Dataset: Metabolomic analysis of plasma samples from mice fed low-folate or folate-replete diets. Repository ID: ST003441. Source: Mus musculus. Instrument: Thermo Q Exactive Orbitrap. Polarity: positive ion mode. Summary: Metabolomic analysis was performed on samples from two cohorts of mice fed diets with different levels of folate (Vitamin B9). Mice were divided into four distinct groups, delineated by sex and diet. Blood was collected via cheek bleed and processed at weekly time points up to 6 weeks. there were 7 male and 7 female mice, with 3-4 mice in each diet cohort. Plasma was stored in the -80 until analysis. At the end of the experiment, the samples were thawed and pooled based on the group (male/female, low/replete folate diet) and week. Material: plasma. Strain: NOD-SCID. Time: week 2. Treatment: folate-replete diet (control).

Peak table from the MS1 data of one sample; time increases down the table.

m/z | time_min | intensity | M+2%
262.201 | 4.16 | 1.8e5 | -
139.075 | 4.16 | 1.4e5 | -
180.102 | 4.16 | 1.2e5 | -
290.135 | 4.16 | 1.0e5 | -
140.071 | 4.16 | 9.4e4 | -
173.100 | 4.16 | 8.3e4 | -
127.050 | 4.16 | 7.3e4 | -
151.098 | 4.20 | 1.5e5 | -
225.123 | 4.20 | 8.5e4 | -
84.620 | 4.22 | 1.7e5 | -
258.109 | 4.22 | 1.3e5 | -
250.988 | 4.22 | 1.2e5 | -
161.096 | 4.22 | 1.2e5 | -
148.087 | 4.22 | 9.4e4 | -
172.097 | 4.24 | 6.1e5 | -
151.098 | 4.24 | 3.2e5 | -
167.093 | 4.24 | 1.1e5 | -
215.103 | 4.24 | 1.0e5 | -
161.082 | 4.24 | 9.0e4 | -
841.400 | 4.26 | 9.4e4 | -
146.118 | 4.26 | 7.9e4 | -
276.196 | 4.28 | 4.1e5 | -
112.051 | 4.28 | 3.5e5 | -
92.082 | 4.28 | 1.6e5 | -
226.107 | 4.28 | 8.5e4 | -
212.078 | 4.28 | 8.3e4 | -
455.213 | 4.28 | 7.8e4 | -
271.319 | 4.28 | 7.5e4 | -
85.076 | 4.30 | 1.0e6 | -
103.087 | 4.30 | 4.4e5 | -
227.103 | 4.30 | 1.8e5 | -
391.960 | 4.30 | 1.1e5 | -
205.118 | 4.30 | 9.0e4 | -
162.076 | 4.32 | 9.6e5 | -
179.093 | 4.32 | 1.4e5 | -
212.174 | 4.34 | 1.1e5 | -
229.199 | 4.34 | 9.0e4 | -
134.071 | 4.34 | 9.0e4 | -
837.080 | 4.34 | 8.5e4 | -
831.077 | 4.34 | 8.4e4 | -
243.134 | 4.36 | 1.6e5 | -
380.173 | 4.36 | 8.5e4 | -
117.066 | 4.36 | 8.4e4 | -
445.165 | 4.36 | 7.6e4 | -
92.120 | 4.36 | 7.4e4 | -
126.066 | 4.38 | 9.6e5 | -
87.175 | 4.38 | 1.6e5 | -
394.189 | 4.38 | 1.1e5 | -
167.118 | 4.38 | 1.0e5 | -
366.210 | 4.38 | 1.0e5 | -
100.112 | 4.38 | 9.8e4 | -
136.062 | 4.40 | 3.5e5 | -
164.092 | 4.40 | 1.8e5 | -
212.081 | 4.40 | 1.7e5 | -
89.618 | 4.40 | 1.4e5 | -
92.676 | 4.40 | 1.2e5 | -
242.113 | 4.40 | 1.2e5 | -
176.038 | 4.42 | 1.4e5 | -
249.185 | 4.42 | 1.0e5 | -
208.191 | 4.42 | 8.3e4 | -
271.092 | 4.44 | 1.8e5 | -
830.744 | 4.44 | 1.2e5 | -
115.075 | 4.44 | 1.2e5 | -
165.102 | 4.44 | 9.0e4 | -
212.113 | 4.44 | 8.3e4 | -
167.093 | 4.44 | 7.8e4 | -
213.160 | 4.44 | 7.3e4 | -
217.118 | 4.46 | 5.1e5 | -
100.076 | 4.46 | 3.5e5 | -
168.113 | 4.46 | 9.6e4 | -
198.112 | 4.46 | 7.3e4 | -
888.570 | 4.46 | 7.3e4 | -
112.076 | 4.48 | 1.2e5 | -
126.055 | 4.48 | 1.1e5 | -
371.315 | 4.48 | 9.1e4 | -
176.083 | 4.50 | 6.4e5 | -
176.098 | 4.50 | 4.9e5 | -
84.620 | 4.50 | 1.7e5 | -
203.092 | 4.50 | 1.7e5 | -
143.082 | 4.50 | 1.4e5 | -
193.109 | 4.50 | 9.2e4 | -
257.165 | 4.50 | 9.0e4 | -
167.101 | 4.50 | 7.6e4 | -
160.097 | 4.52 | 2.6e5 | -
92.639 | 4.52 | 1.9e5 | -
92.602 | 4.52 | 1.3e5 | -
192.102 | 4.52 | 1.3e5 | -
85.076 | 4.54 | 9.8e5 | -
158.081 | 4.54 | 4.0e5 | -
115.087 | 4.54 | 3.2e5 | -
242.100 | 4.54 | 2.3e5 | -
153.114 | 4.54 | 1.9e5 | -
111.092 | 4.54 | 1.7e5 | -
212.016 | 4.54 | 1.3e5 | -
130.044 | 4.54 | 1.0e5 | -
195.113 | 4.54 | 9.6e4 | -
175.098 | 4.54 | 9.4e4 | -
206.140 | 4.54 | 8.8e4 | -
92.119 | 4.54 | 8.6e4 | -
221.121 | 4.56 | 4.0e5 | -
168.138 | 4.56 | 2.5e5 | -
176.081 | 4.56 | 1.8e5 | -
160.069 | 4.56 | 1.5e5 | -
199.108 | 4.56 | 1.4e5 | -
80.049 | 4.56 | 1.3e5 | -
176.118 | 4.56 | 1.1e5 | -
152.057 | 4.56 | 8.8e4 | -
127.050 | 4.56 | 8.3e4 | -
123.117 | 4.56 | 8.2e4 | -
131.053 | 4.58 | 7.7e5 | -
176.102 | 4.58 | 4.0e5 | -
176.104 | 4.58 | 2.4e5 | -
254.069 | 4.58 | 1.1e5 | -
87.175 | 4.60 | 1.5e5 | -
160.133 | 4.60 | 1.3e5 | -
97.040 | 4.60 | 1.1e5 | -
163.075 | 4.60 | 9.6e4 | -
812.672 | 4.60 | 9.2e4 | -
568.340 | 4.60 | 8.1e4 | -
195.088 | 4.60 | 7.9e4 | -
198.074 | 4.62 | 6.4e5 | -
171.077 | 4.62 | 6.2e5 | -
126.074 | 4.62 | 2.2e5 | -
92.602 | 4.62 | 1.4e5 | -
289.151 | 4.62 | 1.4e5 | -
219.196 | 4.62 | 1.3e5 | -
326.157 | 4.62 | 1.3e5 | -
420.332 | 4.62 | 1.1e5 | -
74.068 | 4.62 | 1.0e5 | -
193.159 | 4.62 | 9.7e4 | -
131.034 | 4.64 | 6.5e5 | -
238.119 | 4.64 | 2.0e5 | -
296.149 | 4.64 | 1.7e5 | -
172.060 | 4.64 | 1.3e5 | -
273.145 | 4.64 | 1.1e5 | -
764.520 | 4.64 | 8.7e4 | -
90.177 | 4.64 | 8.2e4 | -
176.084 | 4.66 | 6.9e5 | -
138.055 | 4.66 | 4.4e5 | -
220.056 | 4.66 | 3.0e5 | -
85.028 | 4.66 | 3.0e5 | -
202.108 | 4.66 | 2.6e5 | -
139.042 | 4.66 | 1.4e5 | -
117.080 | 4.66 | 1.4e5 | -
176.078 | 4.66 | 1.2e5 | -
169.134 | 4.66 | 1.0e5 | -
98.060 | 4.66 | 9.0e4 | -
280.162 | 4.66 | 8.7e4 | -
182.085 | 4.66 | 8.6e4 | -
123.040 | 4.66 | 8.6e4 | -
115.063 | 4.68 | 5.5e5 | -
186.076 | 4.68 | 1.9e5 | -
116.079 | 4.68 | 1.9e5 | -
217.015 | 4.68 | 1.5e5 | -
92.676 | 4.68 | 1.3e5 | -
139.067 | 4.68 | 1.2e5 | -
208.191 | 4.68 | 1.2e5 | -
622.065 | 4.68 | 1.2e5 | -
801.618 | 4.68 | 1.1e5 | -
117.118 | 4.68 | 9.5e4 | -
210.134 | 4.68 | 8.2e4 | -
102.091 | 4.68 | 8.1e4 | -
186.160 | 4.68 | 8.0e4 | -
897.773 | 4.68 | 7.7e4 | -
244.119 | 4.68 | 7.5e4 | -
177.089 | 4.70 | 4.2e5 | -
227.125 | 4.70 | 4.0e5 | -
328.173 | 4.70 | 3.8e5 | -
176.032 | 4.70 | 2.2e5 | -
798.396 | 4.70 | 1.3e5 | -
292.065 | 4.70 | 1.2e5 | -
271.166 | 4.70 | 9.2e4 | -
325.154 | 4.71 | 6.5e5 | -
118.082 | 4.71 | 3.1e5 | -
136.048 | 4.71 | 2.1e5 | -
86.071 | 4.71 | 1.9e5 | -
902.814 | 4.71 | 1.4e5 | -
124.039 | 4.71 | 1.4e5 | -
80.049 | 4.71 | 1.4e5 | -
100.039 | 4.71 | 1.2e5 | -
870.751 | 4.71 | 1.1e5 | -
150.121 | 4.71 | 1.1e5 | -
289.047 | 4.71 | 1.0e5 | -
150.055 | 4.71 | 9.6e4 | -
161.096 | 4.71 | 8.9e4 | -
153.066 | 4.71 | 8.3e4 | -
128.954 | 4.71 | 7.9e4 | -
114.071 | 4.73 | 3.9e5 | -
114.063 | 4.73 | 3.1e5 | -
114.034 | 4.73 | 1.9e5 | -
170.118 | 4.73 | 7.4e4 | -
126.103 | 4.75 | 1.0e6 | -
339.141 | 4.75 | 6.2e5 | -
151.098 | 4.75 | 4.8e5 | -
110.071 | 4.75 | 3.9e5 | -
128.082 | 4.75 | 3.7e5 | -
122.071 | 4.75 | 3.3e5 | -
342.160 | 4.75 | 3.2e5 | -
208.072 | 4.75 | 2.3e5 | -
109.076 | 4.75 | 1.6e5 | -
137.046 | 4.75 | 1.3e5 | -
233.163 | 4.75 | 9.7e4 | -
92.119 | 4.75 | 8.9e4 | -
210.113 | 4.75 | 7.9e4 | -
405.199 | 4.75 | 7.8e4 | -
176.155 | 4.77 | 1.6e5 | -
114.099 | 4.77 | 1.4e5 | -
158.118 | 4.77 | 1.0e5 | -
213.160 | 4.77 | 7.8e4 | -
241.155 | 4.79 | 4.5e5 | -
212.105 | 4.79 | 3.0e5 | -
134.027 | 4.79 | 1.5e5 | -
184.058 | 4.79 | 1.4e5 | -
437.170 | 4.79 | 1.2e5 | -
768.552 | 4.79 | 1.2e5 | -
193.083 | 4.81 | 2.4e5 | -
116.034 | 4.81 | 2.3e5 | -
451.157 | 4.81 | 2.1e5 | -
84.620 | 4.81 | 1.6e5 | -
90.066 | 4.81 | 1.6e5 | -
804.069 | 4.81 | 1.6e5 | -
212.081 | 4.81 | 1.5e5 | -
864.575 | 4.81 | 1.2e5 | -
116.071 | 4.83 | 6.9e5 | -
92.602 | 4.83 | 1.9e5 | -
92.676 | 4.83 | 1.5e5 | -
237.911 | 4.83 | 1.2e5 | -
445.165 | 4.83 | 1.2e5 | -
219.174 | 4.83 | 1.1e5 | -
228.123 | 4.83 | 8.8e4 | -
165.114 | 4.85 | 5.9e5 | -
248.064 | 4.85 | 2.0e5 | -
830.412 | 4.85 | 1.7e5 | -
171.063 | 4.85 | 1.4e5 | -
216.142 | 4.85 | 1.1e5 | -
92.119 | 4.85 | 1.1e5 | -
232.154 | 4.85 | 9.7e4 | -
112.051 | 4.87 | 7.3e5 | -
181.053 | 4.87 | 7.2e5 | -
144.138 | 4.87 | 5.2e5 | -
77.038 | 4.87 | 1.2e5 | -
182.030 | 4.87 | 1.0e5 | -
830.566 | 4.87 | 8.5e4 | -
149.081 | 4.89 | 6.0e5 | -
212.105 | 4.89 | 4.1e5 | -
163.042 | 4.89 | 3.0e5 | -
113.060 | 4.89 | 2.8e5 | -
74.096 | 4.89 | 1.9e5 | -
804.737 | 4.89 | 1.7e5 | -
87.175 | 4.89 | 1.7e5 | -
83.049 | 4.89 | 1.4e5 | -
88.039 | 4.89 | 1.4e5 | -
175.090 | 4.89 | 1.4e5 | -
146.081 | 4.89 | 1.2e5 | -
156.102 | 4.89 | 1.2e5 | -
165.102 | 4.89 | 1.1e5 | -
203.184 | 4.89 | 8.9e4 | -
92.822 | 4.89 | 8.8e4 | -
163.075 | 4.89 | 8.7e4 | -
120.076 | 4.91 | 3.7e5 | -
213.094 | 4.91 | 3.4e5 | -
811.665 | 4.91 | 1.8e5 | -
830.744 | 4.91 | 1.3e5 | -
877.803 | 4.91 | 1.2e5 | -
208.108 | 4.91 | 1.1e5 | -
746.604 | 4.91 | 1.1e5 | -
90.177 | 4.91 | 8.9e4 | -
146.118 | 4.93 | 6.7e5 | -
152.047 | 4.93 | 5.4e5 | -
83.060 | 4.93 | 5.4e5 | -
830.085 | 4.93 | 1.5e5 | -
271.129 | 4.93 | 1.5e5 | -
176.174 | 4.93 | 1.2e5 | -
248.185 | 4.93 | 9.2e4 | -
215.139 | 4.95 | 5.4e5 | -
168.069 | 4.95 | 5.3e5 | -
168.090 | 4.95 | 3.4e5 | -
298.114 | 4.95 | 2.9e5 | -
154.044 | 4.95 | 2.3e5 | -
166.107 | 4.95 | 2.3e5 | -
90.055 | 4.95 | 1.3e5 | -
179.093 | 4.95 | 1.1e5 | -
744.587 | 4.95 | 1.0e5 | -
195.088 | 4.95 | 9.9e4 | -
152.082 | 4.95 | 9.5e4 | -
151.112 | 4.95 | 9.4e4 | -
80.049 | 4.95 | 9.3e4 | -
84.508 | 4.97 | 4.0e5 | -
166.031 | 4.97 | 3.4e5 | -
120.045 | 4.97 | 3.3e5 | -
129.066 | 4.97 | 2.1e5 | -
92.602 | 4.97 | 2.0e5 | -
336.193 | 4.97 | 1.3e5 | -
244.064 | 4.97 | 1.2e5 | -
295.129 | 4.97 | 1.1e5 | -
794.603 | 4.97 | 1.0e5 | -
87.287 | 4.97 | 1.0e5 | -
396.168 | 4.97 | 1.0e5 | -
166.079 | 4.99 | 6.9e5 | -
120.076 | 4.99 | 6.0e5 | -
120.115 | 4.99 | 3.7e5 | -
166.142 | 4.99 | 2.9e5 | -
217.140 | 4.99 | 2.7e5 | -
548.297 | 4.99 | 2.6e5 | -
91.054 | 4.99 | 2.6e5 | -
77.038 | 4.99 | 2.6e5 | -
166.077 | 4.99 | 2.3e5 | -
166.029 | 4.99 | 2.3e5 | -
87.175 | 4.99 | 2.1e5 | -
175.116 | 4.99 | 1.9e5 | -
89.618 | 4.99 | 1.7e5 | -
129.143 | 4.99 | 1.6e5 | -
404.218 | 4.99 | 1.5e5 | -
87.063 | 4.99 | 1.2e5 | -
798.401 | 4.99 | 1.1e5 | -
92.732 | 4.99 | 1.0e5 | -
887.119 | 5.01 | 4.9e5 | -
107.049 | 5.01 | 4.1e5 | -
152.108 | 5.01 | 2.9e5 | -
92.676 | 5.01 | 2.1e5 | -
90.066 | 5.01 | 2.0e5 | -
359.265 | 5.01 | 2.0e5 | -
338.144 | 5.01 | 1.7e5 | -
213.113 | 5.01 | 1.6e5 | -
787.662 | 5.01 | 1.5e5 | -
174.107 | 5.01 | 1.4e5 | -
98.077 | 5.01 | 1.3e5 | -
92.713 | 5.01 | 1.2e5 | -
380.173 | 5.01 | 1.2e5 | -
173.137 | 5.01 | 1.2e5 | -
127.087 | 5.01 | 1.1e5 | -
121.065 | 5.01 | 1.1e5 | -
168.113 | 5.01 | 1.0e5 | -
190.086 | 5.03 | 6.2e5 | -
207.113 | 5.03 | 4.0e5 | -
93.070 | 5.03 | 3.6e5 | -
167.084 | 5.03 | 3.4e5 | -
178.118 | 5.03 | 2.3e5 | -
168.150 | 5.03 | 1.6e5 | -
434.334 | 5.03 | 1.4e5 | -
92.119 | 5.03 | 1.2e5 | -
421.199 | 5.03 | 1.2e5 | -
447.347 | 5.03 | 1.2e5 | -
79.054 | 5.03 | 1.2e5 | -
848.765 | 5.03 | 1.0e5 | -
126.091 | 5.03 | 8.2e4 | -
140.079 | 5.05 | 5.8e5 | -
829.752 | 5.05 | 5.6e5 | -
194.085 | 5.05 | 4.8e5 | -
144.081 | 5.05 | 3.4e5 | -
113.035 | 5.05 | 1.8e5 | -
98.122 | 5.05 | 1.2e5 | -
158.090 | 5.07 | 8.3e5 | -
84.285 | 5.07 | 8.0e5 | -
621.564 | 5.07 | 5.6e5 | -
166.094 | 5.07 | 5.5e5 | -
212.085 | 5.07 | 4.4e5 | -
84.508 | 5.07 | 4.1e5 | -
210.050 | 5.07 | 4.0e5 | -
120.046 | 5.07 | 3.4e5 | -
120.116 | 5.07 | 3.3e5 | -
199.116 | 5.07 | 2.8e5 | -
87.511 | 5.07 | 2.6e5 | -
887.453 | 5.07 | 2.5e5 | -
119.073 | 5.07 | 2.3e5 | -
215.094 | 5.07 | 2.3e5 | -
92.602 | 5.07 | 2.3e5 | -
220.077 | 5.07 | 1.8e5 | -
246.134 | 5.07 | 1.6e5 | -
144.985 | 5.07 | 1.3e5 | -
148.076 | 5.07 | 1.1e5 | -
98.159 | 5.07 | 1.1e5 | -
127.098 | 5.07 | 1.1e5 | -
89.729 | 5.07 | 9.8e4 | -
120.095 | 5.07 | 9.5e4 | -
110.078 | 5.07 | 9.2e4 | -
87.623 | 5.07 | 7.8e4 | -
121.078 | 5.09 | 3.5e5 | -
313.176 | 5.09 | 3.0e5 | -
84.620 | 5.09 | 2.2e5 | -
90.066 | 5.09 | 2.1e5 | -
272.150 | 5.09 | 2.0e5 | -
129.066 | 5.09 | 2.0e5 | -
805.071 | 5.09 | 1.5e5 | -
901.803 | 5.09 | 1.4e5 | -
200.128 | 5.09 | 1.3e5 | -
226.180 | 5.09 | 1.3e5 | -
165.076 | 5.09 | 1.3e5 | -
147.984 | 5.09 | 1.2e5 | -
278.196 | 5.09 | 1.1e5 | -
193.095 | 5.09 | 1.1e5 | -
521.344 | 5.09 | 1.1e5 | -
128.098 | 5.09 | 1.0e5 | -
91.054 | 5.11 | 2.9e5 | -
103.087 | 5.11 | 2.7e5 | -
166.123 | 5.11 | 1.0e5 | -
98.122 | 5.11 | 1.0e5 | -
176.088 | 5.11 | 9.9e4 | -
169.084 | 5.13 | 2.6e5 | -
192.102 | 5.13 | 1.7e5 | -
